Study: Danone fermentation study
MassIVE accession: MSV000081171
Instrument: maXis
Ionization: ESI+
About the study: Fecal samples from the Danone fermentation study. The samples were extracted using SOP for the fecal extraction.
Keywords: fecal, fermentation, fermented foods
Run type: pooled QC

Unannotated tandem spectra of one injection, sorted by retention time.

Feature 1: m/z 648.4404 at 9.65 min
Mz 117.0909 rel 4
Mz 186.1238 rel 4
Mz 312.1427 rel 2
Mz 316.8444 rel 2
Mz 337.1044 rel 100
Mz 338.0503 rel 2
Mz 338.1105 rel 16
Mz 351.2264 rel 2
Mz 481.2756 rel 2
Mz 496.8274 rel 3
Mz 646.4185 rel 3
Mz 646.9235 rel 6
Mz 648.4398 rel 27

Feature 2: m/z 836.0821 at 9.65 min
Mz 99.0803 rel 19
Mz 117.0909 rel 20
Mz 157.1183 rel 20
Mz 175.1350 rel 21
Mz 325.2232 rel 17
Mz 337.1048 rel 21
Mz 438.2865 rel 15
Mz 496.3235 rel 17
Mz 525.3556 rel 21
Mz 525.8484 rel 17
Mz 679.4620 rel 20
Mz 833.0892 rel 18
Mz 833.6028 rel 14
Mz 836.0805 rel 100

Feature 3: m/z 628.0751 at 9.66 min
Mz 87.0431 rel 32
Mz 99.0793 rel 21
Mz 117.0896 rel 21
Mz 157.1248 rel 13
Mz 175.1297 rel 11
Mz 186.1244 rel 16
Mz 190.9003 rel 18
Mz 200.1241 rel 19
Mz 203.1268 rel 11
Mz 313.1975 rel 13
Mz 625.2850 rel 12
Mz 625.4193 rel 18
Mz 626.4514 rel 23
Mz 628.0778 rel 100

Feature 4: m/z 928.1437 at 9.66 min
Mz 87.0440 rel 31
Mz 200.1186 rel 5
Mz 203.1248 rel 7
Mz 229.1402 rel 4
Mz 261.1690 rel 5
Mz 844.0791 rel 5
Mz 879.1000 rel 7
Mz 907.6116 rel 14
Mz 908.1204 rel 19
Mz 908.6220 rel 23
Mz 909.1189 rel 8
Mz 925.6711 rel 11
Mz 926.1664 rel 12
Mz 928.1438 rel 100

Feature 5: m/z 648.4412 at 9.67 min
Mz 99.0803 rel 3
Mz 117.0902 rel 6
Mz 215.1409 rel 4
Mz 337.1047 rel 100
Mz 338.1067 rel 11
Mz 646.4352 rel 3
Mz 646.8062 rel 2
Mz 648.4427 rel 35

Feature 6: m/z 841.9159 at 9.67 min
Mz 99.0826 rel 4
Mz 117.0913 rel 4
Mz 233.1727 rel 5
Mz 337.1038 rel 7
Mz 389.2548 rel 3
Mz 409.2713 rel 4
Mz 467.3069 rel 6
Mz 496.3301 rel 4
Mz 505.3361 rel 5
Mz 795.5466 rel 4
Mz 839.0848 rel 5
Mz 839.9147 rel 14
Mz 840.2630 rel 29
Mz 841.9169 rel 100

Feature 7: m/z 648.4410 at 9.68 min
Mz 81.0305 rel 3
Mz 175.1310 rel 5
Mz 186.1206 rel 4
Mz 247.8336 rel 3
Mz 273.1841 rel 2
Mz 337.0264 rel 2
Mz 337.1049 rel 100
Mz 338.1083 rel 17
Mz 646.4523 rel 3
Mz 646.7816 rel 2
Mz 646.9290 rel 3
Mz 648.4447 rel 33

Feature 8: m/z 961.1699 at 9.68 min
Mz 81.0282 rel 4
Mz 117.0893 rel 6
Mz 337.1061 rel 10
Mz 365.1297 rel 5
Mz 795.5378 rel 5
Mz 957.6737 rel 8
Mz 957.9628 rel 4
Mz 958.1799 rel 11
Mz 958.3312 rel 8
Mz 958.6412 rel 5
Mz 958.7000 rel 15
Mz 959.1974 rel 14
Mz 959.6514 rel 16
Mz 961.1721 rel 100

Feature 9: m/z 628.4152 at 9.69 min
Mz 81.0315 rel 25
Mz 87.0431 rel 20
Mz 117.0730 rel 10
Mz 117.0904 rel 26
Mz 146.1104 rel 10
Mz 190.8954 rel 10
Mz 244.1654 rel 11
Mz 322.2194 rel 10
Mz 337.1209 rel 9
Mz 417.2413 rel 11
Mz 454.8388 rel 10
Mz 525.3346 rel 11
Mz 626.4481 rel 10
Mz 628.4132 rel 100

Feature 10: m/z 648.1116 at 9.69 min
Mz 87.0456 rel 2
Mz 117.0889 rel 10
Mz 175.1302 rel 3
Mz 215.1474 rel 4
Mz 247.8272 rel 3
Mz 299.8505 rel 2
Mz 302.2059 rel 5
Mz 337.1040 rel 100
Mz 338.1108 rel 13
Mz 608.4163 rel 4
Mz 646.4310 rel 7
Mz 648.1086 rel 58

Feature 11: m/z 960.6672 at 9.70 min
Mz 87.0455 rel 4
Mz 117.0896 rel 4
Mz 175.1343 rel 8
Mz 337.1024 rel 4
Mz 786.7006 rel 3
Mz 793.4999 rel 4
Mz 851.5833 rel 4
Mz 873.6027 rel 5
Mz 957.6620 rel 5
Mz 958.0057 rel 7
Mz 958.1846 rel 22
Mz 958.3393 rel 3
Mz 958.6927 rel 21
Mz 960.6701 rel 100

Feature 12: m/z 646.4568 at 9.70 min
Mz 115.0751 rel 9
Mz 117.0894 rel 15
Mz 118.0922 rel 6
Mz 166.0966 rel 6
Mz 175.1300 rel 13
Mz 193.7798 rel 6
Mz 215.1410 rel 6
Mz 233.1716 rel 7
Mz 247.8303 rel 12
Mz 248.7612 rel 6
Mz 337.1053 rel 100
Mz 643.6124 rel 6
Mz 644.4888 rel 10
Mz 646.4493 rel 11

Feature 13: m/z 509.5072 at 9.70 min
Mz 190.9140 rel 11
Mz 225.2219 rel 9
Mz 226.2093 rel 9
Mz 254.2506 rel 61
Mz 255.2562 rel 14
Mz 271.2697 rel 18
Mz 281.2953 rel 17
Mz 282.2807 rel 73
Mz 283.2773 rel 13
Mz 299.2991 rel 25
Mz 339.1980 rel 9
Mz 341.2174 rel 9
Mz 505.9215 rel 8
Mz 509.5063 rel 100

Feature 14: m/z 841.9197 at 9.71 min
Mz 117.0914 rel 5
Mz 337.1044 rel 15
Mz 364.2544 rel 6
Mz 389.2473 rel 4
Mz 429.2893 rel 5
Mz 525.3532 rel 8
Mz 525.8522 rel 5
Mz 563.3740 rel 6
Mz 670.9543 rel 5
Mz 796.5576 rel 5
Mz 838.6137 rel 7
Mz 839.9308 rel 14
Mz 840.2593 rel 16
Mz 841.9152 rel 100

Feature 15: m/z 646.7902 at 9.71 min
Mz 81.0276 rel 6
Mz 117.0918 rel 17
Mz 140.9610 rel 5
Mz 197.9981 rel 5
Mz 255.1596 rel 8
Mz 264.3232 rel 5
Mz 315.1868 rel 5
Mz 331.2112 rel 5
Mz 337.1054 rel 100
Mz 338.1083 rel 9
Mz 447.2839 rel 6
Mz 481.2610 rel 7
Mz 487.3127 rel 5
Mz 646.7952 rel 7

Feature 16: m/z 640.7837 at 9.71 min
Mz 99.0817 rel 39
Mz 117.0905 rel 46
Mz 175.1298 rel 51
Mz 186.1275 rel 95
Mz 233.1754 rel 39
Mz 244.1592 rel 75
Mz 247.8345 rel 49
Mz 302.2047 rel 37
Mz 337.1040 rel 44
Mz 617.4036 rel 39
Mz 637.1866 rel 100
Mz 637.4263 rel 86
Mz 637.9295 rel 81
Mz 638.7570 rel 49

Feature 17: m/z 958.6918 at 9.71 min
Mz 117.0915 rel 52
Mz 337.1021 rel 45
Mz 545.3940 rel 24
Mz 842.2558 rel 20
Mz 872.5770 rel 22
Mz 873.5925 rel 22
Mz 899.9335 rel 25
Mz 950.1381 rel 26
Mz 955.1912 rel 23
Mz 955.6243 rel 28
Mz 956.7130 rel 22
Mz 956.9946 rel 55
Mz 957.1422 rel 34
Mz 958.6951 rel 100

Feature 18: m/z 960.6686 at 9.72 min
Mz 99.0806 rel 3
Mz 117.0889 rel 4
Mz 233.1713 rel 3
Mz 337.1036 rel 2
Mz 447.2971 rel 3
Mz 873.0767 rel 2
Mz 949.6930 rel 3
Mz 957.1626 rel 3
Mz 957.6636 rel 7
Mz 957.9915 rel 3
Mz 958.1901 rel 17
Mz 958.3414 rel 3
Mz 958.6897 rel 21
Mz 960.6614 rel 100

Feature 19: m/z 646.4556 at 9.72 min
Mz 81.0321 rel 7
Mz 117.0885 rel 10
Mz 175.1328 rel 12
Mz 186.1208 rel 14
Mz 215.1492 rel 10
Mz 228.8114 rel 6
Mz 244.1643 rel 12
Mz 247.8288 rel 7
Mz 273.1844 rel 7
Mz 337.0628 rel 6
Mz 337.1045 rel 100
Mz 363.9184 rel 10
Mz 487.3184 rel 6
Mz 641.1081 rel 8

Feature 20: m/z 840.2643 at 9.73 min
Mz 115.0737 rel 26
Mz 305.8715 rel 34
Mz 337.1030 rel 100
Mz 363.9082 rel 30
Mz 496.3260 rel 24
Mz 496.8291 rel 37
Mz 525.3478 rel 29
Mz 583.3913 rel 39
Mz 612.4138 rel 27
Mz 796.5630 rel 33
Mz 836.0788 rel 33
Mz 836.5779 rel 29
Mz 837.0685 rel 28
Mz 840.2690 rel 79

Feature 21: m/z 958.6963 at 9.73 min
Mz 99.0803 rel 15
Mz 117.0920 rel 51
Mz 157.1043 rel 17
Mz 175.1322 rel 16
Mz 186.1260 rel 15
Mz 337.1001 rel 27
Mz 389.2595 rel 14
Mz 447.2926 rel 15
Mz 873.0887 rel 20
Mz 955.7122 rel 25
Mz 956.6986 rel 21
Mz 956.9659 rel 18
Mz 957.1802 rel 27
Mz 958.6859 rel 100

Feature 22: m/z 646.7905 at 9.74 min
Mz 81.0296 rel 7
Mz 117.0924 rel 15
Mz 186.1253 rel 11
Mz 193.1437 rel 5
Mz 244.1662 rel 8
Mz 247.8293 rel 5
Mz 267.1768 rel 7
Mz 273.1827 rel 16
Mz 305.8798 rel 5
Mz 306.2087 rel 6
Mz 337.1045 rel 100
Mz 640.7876 rel 5
Mz 641.4476 rel 5
Mz 646.7861 rel 12

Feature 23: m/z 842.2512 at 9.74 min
Mz 157.1195 rel 9
Mz 175.1322 rel 8
Mz 337.1065 rel 12
Mz 409.2668 rel 7
Mz 467.8109 rel 6
Mz 496.3390 rel 8
Mz 496.8333 rel 9
Mz 525.8598 rel 7
Mz 641.9411 rel 9
Mz 795.5395 rel 8
Mz 839.9231 rel 16
Mz 840.2661 rel 14
Mz 840.5996 rel 19
Mz 842.2538 rel 100

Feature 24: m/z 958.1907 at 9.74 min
Mz 115.0758 rel 15
Mz 118.0943 rel 14
Mz 175.1296 rel 21
Mz 269.1437 rel 13
Mz 337.1054 rel 49
Mz 447.2856 rel 15
Mz 842.9204 rel 16
Mz 853.5741 rel 15
Mz 911.6144 rel 14
Mz 937.1382 rel 15
Mz 937.6700 rel 18
Mz 949.6703 rel 17
Mz 955.1980 rel 17
Mz 958.1788 rel 100

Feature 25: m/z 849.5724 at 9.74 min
Mz 81.0300 rel 11
Mz 87.0436 rel 7
Mz 99.0791 rel 9
Mz 157.1243 rel 9
Mz 337.1060 rel 12
Mz 805.5345 rel 11
Mz 826.5728 rel 9
Mz 827.0856 rel 14
Mz 827.5542 rel 8
Mz 845.1158 rel 8
Mz 846.9124 rel 11
Mz 847.0773 rel 10
Mz 847.6009 rel 23
Mz 849.5781 rel 100

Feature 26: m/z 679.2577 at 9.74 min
Mz 190.9040 rel 2
Mz 337.1046 rel 40
Mz 338.1064 rel 6
Mz 365.0612 rel 2
Mz 365.1373 rel 100
Mz 366.1393 rel 25
Mz 675.9548 rel 4
Mz 677.4108 rel 21

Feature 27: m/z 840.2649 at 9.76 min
Mz 117.0890 rel 37
Mz 337.1030 rel 100
Mz 338.1078 rel 49
Mz 363.9141 rel 37
Mz 380.2444 rel 33
Mz 447.2947 rel 67
Mz 496.3324 rel 52
Mz 525.3527 rel 50
Mz 737.4941 rel 38
Mz 783.5320 rel 49
Mz 783.8625 rel 40
Mz 836.5903 rel 40
Mz 837.0920 rel 38
Mz 840.2657 rel 93

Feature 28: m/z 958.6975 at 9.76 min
Mz 81.0300 rel 45
Mz 87.0423 rel 80
Mz 175.1332 rel 63
Mz 190.9062 rel 46
Mz 272.1658 rel 40
Mz 293.6974 rel 35
Mz 337.1039 rel 64
Mz 365.1282 rel 45
Mz 418.2584 rel 36
Mz 904.9612 rel 37
Mz 955.6951 rel 42
Mz 956.7136 rel 40
Mz 957.1629 rel 90
Mz 958.6873 rel 100

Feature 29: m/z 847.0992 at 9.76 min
Mz 87.0433 rel 21
Mz 337.1055 rel 25
Mz 805.5362 rel 26
Mz 826.5811 rel 32
Mz 827.0634 rel 28
Mz 842.5933 rel 34
Mz 842.9158 rel 70
Mz 843.2541 rel 42
Mz 843.5735 rel 64
Mz 844.0576 rel 100
Mz 844.5763 rel 94
Mz 845.0906 rel 49
Mz 845.5836 rel 34
Mz 847.0916 rel 69

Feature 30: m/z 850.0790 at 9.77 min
Mz 117.0914 rel 6
Mz 157.1262 rel 8
Mz 273.1975 rel 4
Mz 365.1284 rel 6
Mz 411.2858 rel 5
Mz 805.5173 rel 5
Mz 826.5785 rel 10
Mz 828.5557 rel 5
Mz 846.6251 rel 5
Mz 847.0908 rel 33
Mz 847.2209 rel 5
Mz 847.5948 rel 32
Mz 848.1017 rel 25
Mz 850.0753 rel 100

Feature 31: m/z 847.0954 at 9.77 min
Mz 365.1338 rel 35
Mz 808.0093 rel 31
Mz 820.5239 rel 23
Mz 826.5670 rel 33
Mz 827.5754 rel 30
Mz 842.9255 rel 88
Mz 843.2668 rel 45
Mz 843.5670 rel 74
Mz 844.0533 rel 79
Mz 844.5590 rel 47
Mz 844.6110 rel 48
Mz 845.0877 rel 76
Mz 845.5725 rel 44
Mz 847.1001 rel 100

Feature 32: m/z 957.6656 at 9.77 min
Mz 81.0300 rel 25
Mz 87.0434 rel 66
Mz 117.0922 rel 26
Mz 186.1257 rel 26
Mz 572.0757 rel 18
Mz 842.2885 rel 30
Mz 936.6376 rel 25
Mz 937.1827 rel 20
Mz 937.6268 rel 17
Mz 938.6467 rel 17
Mz 954.6550 rel 21
Mz 954.7100 rel 33
Mz 955.2057 rel 21
Mz 957.6535 rel 100

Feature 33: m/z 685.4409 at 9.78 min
Mz 81.0326 rel 5
Mz 87.0438 rel 12
Mz 190.9014 rel 13
Mz 233.1718 rel 5
Mz 337.1019 rel 9
Mz 358.8160 rel 4
Mz 365.1342 rel 12
Mz 366.1375 rel 8
Mz 367.1439 rel 6
Mz 682.1204 rel 4
Mz 682.7270 rel 4
Mz 683.3924 rel 5
Mz 683.4371 rel 10
Mz 685.4354 rel 100

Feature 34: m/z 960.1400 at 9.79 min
Mz 87.0430 rel 13
Mz 117.0904 rel 2
Mz 337.1028 rel 4
Mz 936.6450 rel 3
Mz 937.1418 rel 5
Mz 956.9695 rel 3
Mz 957.1606 rel 32
Mz 957.3061 rel 3
Mz 957.6628 rel 28
Mz 957.8979 rel 2
Mz 958.0775 rel 2
Mz 958.1714 rel 31
Mz 958.5978 rel 2
Mz 960.1435 rel 100

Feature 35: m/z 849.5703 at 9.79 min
Mz 81.0307 rel 8
Mz 87.0419 rel 7
Mz 157.1201 rel 10
Mz 365.1295 rel 5
Mz 429.2857 rel 7
Mz 826.5725 rel 14
Mz 827.0765 rel 13
Mz 846.5845 rel 14
Mz 846.9002 rel 5
Mz 847.0960 rel 10
Mz 847.5482 rel 8
Mz 847.6010 rel 24
Mz 847.9591 rel 8
Mz 849.5699 rel 100

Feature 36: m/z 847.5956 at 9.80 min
Mz 99.0785 rel 25
Mz 157.1228 rel 23
Mz 805.5199 rel 20
Mz 821.0555 rel 28
Mz 826.5715 rel 74
Mz 827.0574 rel 18
Mz 843.5552 rel 100
Mz 844.0554 rel 55
Mz 844.5725 rel 73
Mz 845.0750 rel 48
Mz 845.5846 rel 41
Mz 845.6312 rel 17
Mz 846.0934 rel 19
Mz 847.5966 rel 93

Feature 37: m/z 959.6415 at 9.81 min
Mz 81.0318 rel 3
Mz 87.0435 rel 17
Mz 203.1310 rel 3
Mz 233.1737 rel 4
Mz 936.6418 rel 6
Mz 937.1501 rel 7
Mz 937.6417 rel 4
Mz 955.6742 rel 4
Mz 956.6921 rel 3
Mz 957.1617 rel 38
Mz 957.5974 rel 3
Mz 957.6619 rel 33
Mz 957.8488 rel 4
Mz 959.6420 rel 100

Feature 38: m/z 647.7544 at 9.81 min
Mz 81.0307 rel 4
Mz 87.0450 rel 8
Mz 117.0897 rel 8
Mz 157.1030 rel 3
Mz 175.1078 rel 3
Mz 186.1267 rel 4
Mz 215.1238 rel 3
Mz 215.1437 rel 4
Mz 267.1697 rel 4
Mz 331.2140 rel 3
Mz 337.1044 rel 100
Mz 338.1094 rel 13
Mz 430.2993 rel 3
Mz 647.7594 rel 26

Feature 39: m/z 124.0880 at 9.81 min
Mz 83.0634 rel 2
Mz 107.0582 rel 2
Mz 124.0862 rel 100

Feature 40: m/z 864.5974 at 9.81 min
Mz 87.0443 rel 16
Mz 175.1363 rel 11
Mz 365.1448 rel 17
Mz 842.2502 rel 10
Mz 860.2236 rel 10
Mz 860.5826 rel 54
Mz 860.9196 rel 57
Mz 861.2529 rel 43
Mz 861.6029 rel 21
Mz 861.9228 rel 10
Mz 862.1203 rel 18
Mz 862.6349 rel 13
Mz 863.0490 rel 10
Mz 864.5980 rel 100

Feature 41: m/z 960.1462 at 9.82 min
Mz 87.0439 rel 6
Mz 117.0879 rel 2
Mz 175.1322 rel 2
Mz 313.1994 rel 1
Mz 337.1021 rel 1
Mz 936.6492 rel 5
Mz 937.1365 rel 5
Mz 937.6465 rel 3
Mz 955.6813 rel 1
Mz 957.1658 rel 19
Mz 957.6717 rel 28
Mz 957.9947 rel 2
Mz 958.1725 rel 22
Mz 960.1425 rel 100

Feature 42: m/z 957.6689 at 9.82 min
Mz 87.0437 rel 66
Mz 203.1264 rel 19
Mz 313.1998 rel 10
Mz 337.1037 rel 15
Mz 841.9232 rel 9
Mz 899.6077 rel 11
Mz 936.6341 rel 36
Mz 937.1534 rel 43
Mz 937.6373 rel 29
Mz 938.1375 rel 12
Mz 938.6495 rel 9
Mz 954.6974 rel 18
Mz 955.1723 rel 13
Mz 957.6687 rel 100

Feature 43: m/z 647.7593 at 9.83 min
Mz 81.0285 rel 5
Mz 175.1332 rel 5
Mz 219.2007 rel 3
Mz 233.1787 rel 5
Mz 255.1512 rel 3
Mz 295.8700 rel 3
Mz 337.1045 rel 100
Mz 338.1079 rel 11
Mz 429.2701 rel 4
Mz 438.2808 rel 3
Mz 452.2848 rel 3
Mz 467.3223 rel 3
Mz 646.1120 rel 5
Mz 647.7578 rel 30

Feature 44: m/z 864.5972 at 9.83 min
Mz 81.0315 rel 7
Mz 291.2222 rel 8
Mz 365.1357 rel 9
Mz 841.9327 rel 9
Mz 860.2587 rel 11
Mz 860.5895 rel 31
Mz 860.9153 rel 32
Mz 861.2522 rel 32
Mz 861.6064 rel 10
Mz 861.7301 rel 9
Mz 862.1287 rel 19
Mz 862.6273 rel 20
Mz 862.7437 rel 9
Mz 864.5974 rel 100

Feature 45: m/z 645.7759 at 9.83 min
Mz 82.0339 rel 21
Mz 87.0450 rel 57
Mz 117.0874 rel 29
Mz 175.1309 rel 18
Mz 186.1254 rel 20
Mz 233.1762 rel 24
Mz 315.2147 rel 29
Mz 337.1052 rel 100
Mz 345.2321 rel 19
Mz 632.0924 rel 16
Mz 642.4846 rel 27
Mz 643.4323 rel 16
Mz 643.4653 rel 16
Mz 645.7715 rel 19

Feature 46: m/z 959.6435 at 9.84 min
Mz 87.0438 rel 11
Mz 117.0941 rel 2
Mz 203.1265 rel 2
Mz 907.6165 rel 2
Mz 936.6445 rel 5
Mz 937.1342 rel 5
Mz 937.6417 rel 5
Mz 955.1862 rel 2
Mz 955.6844 rel 2
Mz 957.0980 rel 3
Mz 957.1656 rel 33
Mz 957.6662 rel 33
Mz 957.9926 rel 2
Mz 959.6429 rel 100

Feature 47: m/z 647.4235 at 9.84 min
Mz 81.0321 rel 5
Mz 87.0439 rel 8
Mz 117.0892 rel 6
Mz 200.1247 rel 4
Mz 215.1425 rel 3
Mz 233.1802 rel 3
Mz 258.1761 rel 4
Mz 302.7230 rel 3
Mz 337.1057 rel 100
Mz 338.1084 rel 11
Mz 363.9053 rel 3
Mz 389.2503 rel 3
Mz 645.7698 rel 3
Mz 647.4285 rel 60

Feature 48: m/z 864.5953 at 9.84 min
Mz 99.0815 rel 7
Mz 208.9133 rel 6
Mz 337.1025 rel 8
Mz 365.1373 rel 14
Mz 841.9400 rel 10
Mz 860.2715 rel 8
Mz 860.5844 rel 32
Mz 860.9406 rel 17
Mz 861.2628 rel 27
Mz 861.8655 rel 6
Mz 861.9149 rel 7
Mz 862.1212 rel 27
Mz 862.6282 rel 28
Mz 864.6035 rel 100

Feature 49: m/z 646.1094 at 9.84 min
Mz 87.0426 rel 14
Mz 139.0731 rel 13
Mz 175.1215 rel 10
Mz 186.1223 rel 13
Mz 200.1207 rel 17
Mz 203.1439 rel 10
Mz 270.7087 rel 7
Mz 273.1846 rel 12
Mz 295.8554 rel 10
Mz 337.1055 rel 100
Mz 429.2879 rel 9
Mz 583.3962 rel 8
Mz 585.8131 rel 8
Mz 612.8094 rel 10

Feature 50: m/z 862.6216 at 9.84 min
Mz 87.0435 rel 20
Mz 157.1244 rel 15
Mz 429.2652 rel 10
Mz 817.5626 rel 9
Mz 846.6125 rel 8
Mz 858.6185 rel 11
Mz 859.2728 rel 11
Mz 859.5865 rel 11
Mz 859.6353 rel 11
Mz 859.9281 rel 15
Mz 860.2349 rel 41
Mz 860.5828 rel 78
Mz 860.9191 rel 100
Mz 862.6268 rel 18

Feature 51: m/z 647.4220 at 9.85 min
Mz 87.0454 rel 8
Mz 117.0919 rel 8
Mz 175.1284 rel 4
Mz 229.1447 rel 5
Mz 233.1733 rel 3
Mz 258.1483 rel 3
Mz 291.2193 rel 3
Mz 295.8566 rel 3
Mz 337.1035 rel 100
Mz 338.1087 rel 7
Mz 467.8030 rel 3
Mz 644.5889 rel 3
Mz 645.7736 rel 4
Mz 647.4272 rel 65

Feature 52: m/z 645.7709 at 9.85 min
Mz 81.0310 rel 43
Mz 87.0444 rel 31
Mz 117.0896 rel 23
Mz 175.1361 rel 31
Mz 186.1246 rel 18
Mz 200.1185 rel 16
Mz 229.1417 rel 23
Mz 267.0858 rel 13
Mz 283.2627 rel 13
Mz 337.1064 rel 100
Mz 476.3397 rel 15
Mz 632.4177 rel 24
Mz 635.3588 rel 13
Mz 645.7676 rel 21

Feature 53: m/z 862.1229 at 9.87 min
Mz 87.0454 rel 20
Mz 99.0799 rel 26
Mz 157.1253 rel 16
Mz 313.2058 rel 16
Mz 365.1369 rel 13
Mz 842.2510 rel 17
Mz 845.9435 rel 12
Mz 858.5920 rel 25
Mz 858.9449 rel 25
Mz 859.2677 rel 38
Mz 859.6151 rel 16
Mz 860.2435 rel 100
Mz 860.5859 rel 93
Mz 862.1118 rel 47

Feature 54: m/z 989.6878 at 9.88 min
Mz 233.1716 rel 12
Mz 337.1054 rel 18
Mz 475.2828 rel 7
Mz 821.5109 rel 6
Mz 880.6166 rel 6
Mz 911.7532 rel 6
Mz 937.6365 rel 6
Mz 938.6315 rel 7
Mz 961.1691 rel 13
Mz 965.6315 rel 7
Mz 984.8668 rel 7
Mz 986.1910 rel 15
Mz 987.1803 rel 19
Mz 989.6806 rel 100

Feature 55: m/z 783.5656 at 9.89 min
Mz 87.0445 rel 69
Mz 107.9685 rel 39
Mz 175.1330 rel 57
Mz 233.1704 rel 42
Mz 273.1914 rel 46
Mz 337.1090 rel 36
Mz 365.1286 rel 34
Mz 487.8301 rel 35
Mz 699.4576 rel 36
Mz 779.5117 rel 55
Mz 780.5027 rel 46
Mz 781.0591 rel 34
Mz 781.5345 rel 53
Mz 781.8660 rel 100

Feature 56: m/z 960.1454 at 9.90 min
Mz 81.0316 rel 5
Mz 87.0436 rel 10
Mz 913.6329 rel 2
Mz 936.4064 rel 2
Mz 936.6407 rel 7
Mz 937.1357 rel 8
Mz 937.6515 rel 7
Mz 938.1387 rel 3
Mz 956.9937 rel 3
Mz 957.1694 rel 16
Mz 957.5393 rel 3
Mz 957.6661 rel 22
Mz 958.1621 rel 13
Mz 960.1426 rel 100

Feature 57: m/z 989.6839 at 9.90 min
Mz 81.0304 rel 5
Mz 175.1367 rel 7
Mz 337.1001 rel 8
Mz 337.1320 rel 4
Mz 365.1244 rel 7
Mz 852.5867 rel 4
Mz 938.6548 rel 6
Mz 980.7351 rel 4
Mz 985.2382 rel 4
Mz 986.6879 rel 6
Mz 987.2022 rel 19
Mz 987.6365 rel 4
Mz 987.7141 rel 8
Mz 989.6883 rel 100

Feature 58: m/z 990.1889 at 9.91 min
Mz 175.1313 rel 8
Mz 197.1314 rel 5
Mz 337.1066 rel 5
Mz 418.3034 rel 7
Mz 497.0041 rel 4
Mz 960.1407 rel 6
Mz 960.6509 rel 4
Mz 962.9954 rel 4
Mz 986.6989 rel 11
Mz 987.1950 rel 10
Mz 987.7154 rel 9
Mz 988.2109 rel 15
Mz 988.6719 rel 27
Mz 990.1879 rel 100

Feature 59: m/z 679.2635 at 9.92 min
Mz 337.1036 rel 47
Mz 338.1081 rel 11
Mz 365.1350 rel 100
Mz 366.1391 rel 17
Mz 367.1419 rel 4
Mz 631.4084 rel 3
Mz 675.4444 rel 3
Mz 675.9461 rel 2
Mz 677.4105 rel 16

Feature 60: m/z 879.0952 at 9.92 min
Mz 99.0799 rel 18
Mz 117.0931 rel 23
Mz 157.1242 rel 14
Mz 337.1009 rel 31
Mz 496.3407 rel 16
Mz 563.3677 rel 16
Mz 853.5920 rel 14
Mz 855.5940 rel 19
Mz 875.5596 rel 17
Mz 875.7101 rel 22
Mz 876.1120 rel 50
Mz 876.6274 rel 57
Mz 877.1166 rel 14
Mz 879.1000 rel 100

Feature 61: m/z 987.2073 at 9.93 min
Mz 117.0905 rel 42
Mz 175.1291 rel 100
Mz 203.1271 rel 53
Mz 314.1980 rel 59
Mz 325.1630 rel 38
Mz 337.1073 rel 88
Mz 451.7839 rel 38
Mz 707.4780 rel 37
Mz 821.6028 rel 39
Mz 878.5895 rel 53
Mz 901.5864 rel 47
Mz 902.4999 rel 38
Mz 969.6783 rel 42
Mz 983.7031 rel 39

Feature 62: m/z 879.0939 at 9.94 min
Mz 233.1754 rel 5
Mz 337.1007 rel 8
Mz 855.5991 rel 13
Mz 856.0967 rel 9
Mz 856.5954 rel 5
Mz 874.7207 rel 4
Mz 874.8945 rel 5
Mz 875.1429 rel 5
Mz 875.8931 rel 7
Mz 875.9420 rel 5
Mz 876.1129 rel 28
Mz 876.6224 rel 18
Mz 877.1094 rel 16
Mz 879.0971 rel 100

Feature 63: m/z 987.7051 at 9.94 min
Mz 87.0420 rel 23
Mz 117.0921 rel 32
Mz 175.1344 rel 54
Mz 337.1107 rel 44
Mz 398.2602 rel 21
Mz 561.3544 rel 21
Mz 902.1057 rel 36
Mz 902.6157 rel 22
Mz 959.6150 rel 23
Mz 966.6608 rel 22
Mz 969.6797 rel 29
Mz 984.7184 rel 24
Mz 986.1799 rel 100
Mz 987.7088 rel 96

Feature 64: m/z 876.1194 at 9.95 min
Mz 99.0795 rel 28
Mz 157.1214 rel 18
Mz 264.1771 rel 16
Mz 337.1093 rel 20
Mz 409.7636 rel 14
Mz 559.5150 rel 14
Mz 856.1063 rel 22
Mz 872.4771 rel 16
Mz 872.5798 rel 71
Mz 873.0778 rel 100
Mz 873.5925 rel 61
Mz 874.1049 rel 43
Mz 874.5924 rel 29
Mz 876.1169 rel 57

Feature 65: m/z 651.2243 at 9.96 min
Mz 337.1030 rel 100
Mz 338.1079 rel 19
Mz 339.1088 rel 4
Mz 647.4449 rel 4
Mz 647.7644 rel 4
Mz 648.1012 rel 5
Mz 648.4393 rel 12
Mz 648.7859 rel 3
Mz 649.4396 rel 3

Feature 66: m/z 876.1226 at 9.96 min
Mz 157.1212 rel 35
Mz 197.1183 rel 18
Mz 337.1036 rel 24
Mz 564.4121 rel 16
Mz 853.5853 rel 16
Mz 855.5873 rel 16
Mz 856.0937 rel 26
Mz 872.5818 rel 95
Mz 873.0834 rel 100
Mz 873.5894 rel 25
Mz 874.0914 rel 65
Mz 874.1400 rel 34
Mz 874.5961 rel 20
Mz 876.1160 rel 56

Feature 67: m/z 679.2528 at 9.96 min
Mz 337.1044 rel 41
Mz 338.1063 rel 7
Mz 365.0833 rel 3
Mz 365.1347 rel 100
Mz 366.1373 rel 23
Mz 367.1408 rel 4
Mz 439.2003 rel 2
Mz 551.3181 rel 2
Mz 631.4035 rel 3
Mz 676.4561 rel 3
Mz 677.4099 rel 15

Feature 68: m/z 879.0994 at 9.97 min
Mz 157.1228 rel 7
Mz 175.1348 rel 6
Mz 206.1407 rel 6
Mz 337.0994 rel 10
Mz 365.1367 rel 5
Mz 835.5754 rel 5
Mz 855.5966 rel 13
Mz 856.0982 rel 9
Mz 875.5847 rel 5
Mz 876.1135 rel 34
Mz 876.2875 rel 5
Mz 876.6143 rel 32
Mz 877.1088 rel 14
Mz 879.0979 rel 100

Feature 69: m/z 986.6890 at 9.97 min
Mz 87.0424 rel 100
Mz 159.1401 rel 25
Mz 175.1327 rel 42
Mz 331.2061 rel 24
Mz 337.1079 rel 51
Mz 417.2455 rel 27
Mz 509.0600 rel 25
Mz 762.8801 rel 24
Mz 966.1652 rel 35
Mz 966.6711 rel 26
Mz 982.2395 rel 24
Mz 983.7144 rel 37
Mz 984.1931 rel 25
Mz 986.6833 rel 83

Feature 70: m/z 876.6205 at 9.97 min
Mz 99.0807 rel 18
Mz 157.1220 rel 34
Mz 337.1046 rel 20
Mz 850.5601 rel 22
Mz 855.6030 rel 27
Mz 856.0878 rel 29
Mz 856.5972 rel 21
Mz 872.5823 rel 36
Mz 873.0786 rel 51
Mz 873.5845 rel 100
Mz 874.0822 rel 58
Mz 874.5972 rel 38
Mz 874.9000 rel 21
Mz 876.6178 rel 56

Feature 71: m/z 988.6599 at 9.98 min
Mz 81.0299 rel 4
Mz 87.0429 rel 8
Mz 117.0888 rel 8
Mz 175.1336 rel 6
Mz 233.1773 rel 3
Mz 965.6660 rel 4
Mz 966.1708 rel 5
Mz 966.6637 rel 4
Mz 984.2221 rel 4
Mz 984.7252 rel 3
Mz 985.2253 rel 3
Mz 986.1847 rel 29
Mz 986.6929 rel 22
Mz 988.6635 rel 100

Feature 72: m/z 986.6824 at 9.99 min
Mz 87.0432 rel 100
Mz 117.0909 rel 14
Mz 203.1254 rel 23
Mz 213.1083 rel 13
Mz 233.1731 rel 28
Mz 365.1356 rel 17
Mz 371.2502 rel 16
Mz 893.8084 rel 14
Mz 965.6729 rel 39
Mz 966.1505 rel 30
Mz 982.1617 rel 14
Mz 983.7008 rel 31
Mz 984.7171 rel 14
Mz 986.6812 rel 96

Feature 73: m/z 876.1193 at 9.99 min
Mz 255.1584 rel 20
Mz 337.1045 rel 32
Mz 467.2863 rel 23
Mz 603.4030 rel 19
Mz 850.0847 rel 31
Mz 855.5582 rel 23
Mz 856.0896 rel 32
Mz 872.5676 rel 100
Mz 873.0768 rel 86
Mz 873.5894 rel 76
Mz 873.6497 rel 47
Mz 874.1000 rel 90
Mz 874.6144 rel 51
Mz 876.1155 rel 45

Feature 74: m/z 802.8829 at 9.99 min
Mz 87.0447 rel 35
Mz 149.1137 rel 14
Mz 200.1216 rel 27
Mz 229.1470 rel 17
Mz 337.1022 rel 37
Mz 417.2391 rel 17
Mz 529.5196 rel 14
Mz 743.2516 rel 17
Mz 783.8608 rel 21
Mz 799.5700 rel 20
Mz 800.0247 rel 22
Mz 800.5489 rel 100
Mz 800.8903 rel 96
Mz 801.2093 rel 34

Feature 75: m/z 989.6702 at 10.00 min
Mz 87.0440 rel 13
Mz 117.0880 rel 3
Mz 233.1731 rel 2
Mz 337.1086 rel 3
Mz 965.6496 rel 6
Mz 966.1544 rel 9
Mz 966.6518 rel 4
Mz 986.1865 rel 22
Mz 986.6934 rel 18
Mz 987.0436 rel 2
Mz 987.0941 rel 3
Mz 987.1804 rel 17
Mz 987.6986 rel 8
Mz 989.6757 rel 100

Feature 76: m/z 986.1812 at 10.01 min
Mz 87.0437 rel 31
Mz 203.1308 rel 11
Mz 337.1028 rel 8
Mz 765.4774 rel 9
Mz 937.6308 rel 12
Mz 943.1609 rel 9
Mz 965.6667 rel 32
Mz 966.1698 rel 25
Mz 966.6646 rel 10
Mz 967.1637 rel 10
Mz 967.6522 rel 9
Mz 983.7183 rel 19
Mz 984.2009 rel 17
Mz 986.1882 rel 100

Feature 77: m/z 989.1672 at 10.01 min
Mz 87.0446 rel 5
Mz 99.0794 rel 2
Mz 233.1669 rel 2
Mz 965.6534 rel 5
Mz 966.1652 rel 5
Mz 966.6639 rel 2
Mz 984.7300 rel 1
Mz 985.2245 rel 2
Mz 985.7166 rel 2
Mz 986.1829 rel 21
Mz 986.6113 rel 2
Mz 986.6859 rel 26
Mz 987.1934 rel 27
Mz 989.1653 rel 100

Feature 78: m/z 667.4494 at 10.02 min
Mz 81.0293 rel 10
Mz 87.0439 rel 4
Mz 99.0800 rel 3
Mz 115.0773 rel 4
Mz 117.0914 rel 4
Mz 175.1345 rel 6
Mz 215.1443 rel 3
Mz 247.8352 rel 5
Mz 287.1845 rel 3
Mz 525.3491 rel 4
Mz 665.1263 rel 4
Mz 665.5008 rel 4
Mz 665.8065 rel 6
Mz 667.4523 rel 100

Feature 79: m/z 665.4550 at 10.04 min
Mz 81.0301 rel 53
Mz 87.0444 rel 100
Mz 101.0957 rel 27
Mz 175.1326 rel 45
Mz 229.1482 rel 30
Mz 273.1842 rel 38
Mz 311.2982 rel 38
Mz 331.2180 rel 29
Mz 438.2840 rel 29
Mz 621.4324 rel 30
Mz 651.4348 rel 26
Mz 661.9587 rel 27
Mz 663.4572 rel 56
Mz 665.4510 rel 54

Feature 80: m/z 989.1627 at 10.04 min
Mz 87.0439 rel 13
Mz 145.0829 rel 2
Mz 203.1297 rel 3
Mz 261.1731 rel 2
Mz 649.4044 rel 2
Mz 901.6027 rel 2
Mz 938.6481 rel 2
Mz 965.6563 rel 10
Mz 966.1556 rel 8
Mz 966.6830 rel 2
Mz 986.1817 rel 25
Mz 986.6837 rel 32
Mz 987.1962 rel 20
Mz 989.1650 rel 100

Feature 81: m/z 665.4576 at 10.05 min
Mz 87.0436 rel 100
Mz 117.0897 rel 64
Mz 175.1346 rel 42
Mz 200.1222 rel 53
Mz 203.1267 rel 26
Mz 229.1439 rel 28
Mz 244.1682 rel 27
Mz 267.1772 rel 39
Mz 273.1919 rel 31
Mz 365.1348 rel 25
Mz 409.2659 rel 28
Mz 583.8958 rel 27
Mz 663.3383 rel 30
Mz 663.4595 rel 73

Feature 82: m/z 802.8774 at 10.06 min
Mz 87.0443 rel 16
Mz 201.1253 rel 7
Mz 337.1141 rel 11
Mz 341.1869 rel 7
Mz 799.2336 rel 11
Mz 799.4745 rel 7
Mz 799.5708 rel 6
Mz 800.0189 rel 8
Mz 800.5476 rel 40
Mz 800.8870 rel 23
Mz 801.0391 rel 11
Mz 801.2130 rel 21
Mz 801.2616 rel 12
Mz 802.8730 rel 100

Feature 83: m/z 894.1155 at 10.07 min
Mz 87.0445 rel 24
Mz 157.1246 rel 7
Mz 429.2936 rel 7
Mz 641.4377 rel 8
Mz 723.3374 rel 7
Mz 841.5700 rel 7
Mz 841.9220 rel 7
Mz 842.2562 rel 14
Mz 890.3118 rel 7
Mz 891.1404 rel 18
Mz 891.6421 rel 13
Mz 892.1382 rel 13
Mz 892.6102 rel 11
Mz 894.1213 rel 100

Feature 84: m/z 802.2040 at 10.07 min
Mz 81.0287 rel 14
Mz 87.0431 rel 22
Mz 117.0929 rel 9
Mz 186.1244 rel 10
Mz 315.2040 rel 8
Mz 337.1041 rel 11
Mz 631.4109 rel 7
Mz 765.5057 rel 8
Mz 798.9135 rel 10
Mz 799.4824 rel 9
Mz 799.5429 rel 11
Mz 799.9129 rel 11
Mz 800.5463 rel 26
Mz 802.2042 rel 100

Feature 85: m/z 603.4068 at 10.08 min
Mz 87.0466 rel 5
Mz 117.0883 rel 8
Mz 132.9860 rel 11
Mz 164.9732 rel 6
Mz 200.9558 rel 5
Mz 248.2139 rel 5
Mz 284.2903 rel 7
Mz 293.2005 rel 7
Mz 337.0920 rel 6
Mz 436.9803 rel 6
Mz 496.3367 rel 7
Mz 601.3913 rel 8
Mz 601.4321 rel 8
Mz 603.4091 rel 100

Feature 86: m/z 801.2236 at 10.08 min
Mz 87.0432 rel 100
Mz 117.1050 rel 18
Mz 157.1089 rel 17
Mz 261.1653 rel 30
Mz 406.8026 rel 19
Mz 429.2864 rel 19
Mz 505.3393 rel 16
Mz 786.8655 rel 18
Mz 796.7836 rel 18
Mz 797.5489 rel 20
Mz 797.8761 rel 23
Mz 799.2262 rel 40
Mz 799.4955 rel 17
Mz 801.2188 rel 81

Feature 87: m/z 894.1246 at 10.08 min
Mz 87.0432 rel 15
Mz 177.1200 rel 10
Mz 258.1577 rel 8
Mz 322.1323 rel 9
Mz 337.1106 rel 9
Mz 554.8843 rel 12
Mz 841.5784 rel 16
Mz 841.9229 rel 14
Mz 853.5717 rel 8
Mz 891.1395 rel 28
Mz 891.6385 rel 24
Mz 891.7544 rel 8
Mz 892.1431 rel 14
Mz 894.1233 rel 100

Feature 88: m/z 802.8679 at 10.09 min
Mz 87.0438 rel 19
Mz 117.0925 rel 9
Mz 229.1481 rel 8
Mz 255.1509 rel 10
Mz 560.3721 rel 8
Mz 759.5251 rel 7
Mz 787.5315 rel 11
Mz 795.9050 rel 7
Mz 799.2426 rel 10
Mz 800.5488 rel 27
Mz 800.8929 rel 42
Mz 801.2250 rel 23
Mz 801.3501 rel 7
Mz 802.8747 rel 100

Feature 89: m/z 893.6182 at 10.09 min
Mz 87.0437 rel 10
Mz 99.0825 rel 13
Mz 117.0918 rel 18
Mz 338.1073 rel 10
Mz 383.2610 rel 11
Mz 835.2761 rel 10
Mz 841.5712 rel 19
Mz 841.9028 rel 21
Mz 845.1174 rel 11
Mz 890.5916 rel 11
Mz 891.0560 rel 12
Mz 891.1479 rel 11
Mz 891.6373 rel 20
Mz 893.6177 rel 100

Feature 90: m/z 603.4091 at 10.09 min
Mz 119.0820 rel 5
Mz 133.0816 rel 5
Mz 157.1266 rel 7
Mz 218.1021 rel 6
Mz 261.1759 rel 5
Mz 273.2267 rel 6
Mz 320.0692 rel 5
Mz 338.1057 rel 6
Mz 365.1409 rel 7
Mz 366.1352 rel 9
Mz 544.4121 rel 6
Mz 581.7638 rel 8
Mz 601.4092 rel 5
Mz 603.4105 rel 100

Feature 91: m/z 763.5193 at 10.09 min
Mz 81.0303 rel 7
Mz 87.0421 rel 9
Mz 101.0701 rel 100
Mz 102.0726 rel 9
Mz 258.1639 rel 7
Mz 287.1764 rel 8
Mz 337.1107 rel 12
Mz 411.3733 rel 9
Mz 421.2310 rel 8
Mz 451.2787 rel 8
Mz 467.3192 rel 8
Mz 593.0319 rel 8
Mz 760.0282 rel 17
Mz 763.5133 rel 31
